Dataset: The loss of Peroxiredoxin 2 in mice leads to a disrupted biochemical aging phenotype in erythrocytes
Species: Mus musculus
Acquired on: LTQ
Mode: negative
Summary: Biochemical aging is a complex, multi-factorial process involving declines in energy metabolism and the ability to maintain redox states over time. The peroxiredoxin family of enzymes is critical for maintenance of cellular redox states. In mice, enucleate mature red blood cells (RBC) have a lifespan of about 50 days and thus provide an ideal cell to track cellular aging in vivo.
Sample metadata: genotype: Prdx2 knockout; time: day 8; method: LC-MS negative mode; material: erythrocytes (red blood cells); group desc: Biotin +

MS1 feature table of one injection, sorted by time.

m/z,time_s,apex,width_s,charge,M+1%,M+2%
388.2,295,9.3e2,5,-,-,-
249.2,295,9.0e3,2,-,-,-
267.3,295,6.5e3,2,-,-,-
120.4,295,5.8e3,4,-,-,-
418.0,295,5.5e3,3,-,-,-
795.2,295,4.9e3,3,-,-,-
685.2,295,4.4e3,2,-,-,-
584.0,295,3.9e3,3,-,-,-
419.3,295,3.7e3,2,1,38,-
371.2,295,3.6e3,3,-,-,-
286.7,295,3.5e3,4,-,-,-
511.8,295,3.3e3,3,-,-,-
234.3,295,3.1e3,4,-,-,-
445.3,295,3.1e3,2,-,-,-
346.6,295,3.1e3,3,-,-,-
462.1,295,2.5e3,3,-,-,-
373.6,295,2.1e3,10,-,-,-
399.7,295,2.1e3,5,-,-,-
456.5,295,1.8e3,8,-,-,-
309.9,295,1.8e3,3,-,-,-
470.4,295,1.7e3,3,-,-,-
288.7,295,1.7e3,2,1,31,-
559.1,295,1.6e3,3,-,-,-
662.3,295,1.6e3,2,-,-,-
448.9,295,1.5e3,2,-,-,-
868.3,295,1.4e3,3,-,-,-
554.6,295,1.3e3,3,-,-,-
732.6,295,1.3e3,4,-,-,-
657.9,295,1.0e3,4,1,66,-
620.4,295,9.8e2,5,-,-,-
235.1,296,8.4e3,2,-,-,-
379.3,296,5.8e3,2,-,-,-
382.2,296,4.5e3,2,-,-,-
474.6,296,4.1e3,2,-,-,-
264.9,296,3.9e3,5,-,-,-
302.7,296,3.5e3,4,-,-,-
586.4,296,3.4e3,2,1,46,-
607.0,296,3.3e3,2,-,-,-
309.1,296,3.0e3,3,-,-,-
542.2,296,2.9e3,4,-,-,-
359.2,296,2.9e3,2,-,-,-
405.2,296,2.6e3,3,-,-,-
218.1,296,2.3e3,3,-,-,-
367.3,296,2.3e3,5,-,-,-
222.0,296,2.3e3,2,-,-,-
454.5,296,2.1e3,3,-,-,-
645.5,296,1.8e3,3,-,-,-
508.2,296,1.7e3,4,-,-,-
495.4,296,1.6e3,3,-,-,-
668.4,296,1.6e3,2,-,-,-
606.0,296,1.5e3,4,-,-,-
322.5,296,1.5e3,6,-,-,-
413.6,296,1.4e3,8,-,-,-
501.4,296,1.4e3,4,-,-,-
535.7,296,1.3e3,2,-,-,-
260.1,296,1.2e3,4,-,-,-
626.3,296,1.1e3,5,-,-,-
629.7,296,1.1e3,4,-,-,-
485.0,296,9.6e2,3,-,-,-
784.3,296,9.2e2,4,-,-,-
265.2,296,6.0e3,4,-,-,-
266.3,296,5.6e3,2,-,-,-
210.1,296,3.7e3,2,-,-,-
428.4,296,3.6e3,2,-,-,-
274.3,296,3.4e3,3,-,-,-
407.9,296,3.2e3,1,-,-,-
409.4,296,2.4e3,3,-,-,-
308.2,296,2.4e3,3,-,-,-
498.6,296,2.3e3,3,1,47,-
306.2,296,2.2e3,4,-,-,-
701.3,296,2.1e3,4,-,-,-
394.9,296,2.0e3,2,-,-,-
533.5,296,1.7e3,3,-,-,-
369.7,296,1.6e3,4,-,-,-
216.1,296,1.6e3,5,-,-,-
588.0,296,1.4e3,5,-,-,-
426.2,296,1.2e3,4,-,-,-
614.1,296,1.2e3,4,-,-,-
518.5,296,9.9e2,2,-,-,-
527.4,296,9.8e2,4,-,-,-
376.2,297,5.6e3,2,-,-,-
272.4,297,2.7e3,4,-,-,-
410.9,297,2.3e3,2,-,-,-
476.6,297,2.2e3,4,-,-,-
468.6,297,1.7e3,3,-,-,-
579.3,297,1.6e3,3,-,-,-
666.3,297,1.3e3,5,-,-,-
601.7,297,1.1e3,3,-,-,-
804.5,297,9.8e2,5,-,-,-
582.5,297,9.2e2,6,-,-,-
560.3,297,2.0e3,4,-,-,-
296.4,297,1.7e3,4,-,-,-
287.9,297,1.5e3,3,-,-,-
437.4,297,1.2e3,5,-,-,-
366.3,297,1.2e3,12,-,-,-
491.3,297,1.1e3,6,-,-,-
391.1,297,1.0e3,7,-,-,-
297.2,297,1.2e4,2,1,27,-
202.3,297,3.4e3,3,-,-,-
262.7,297,2.3e3,3,-,-,-
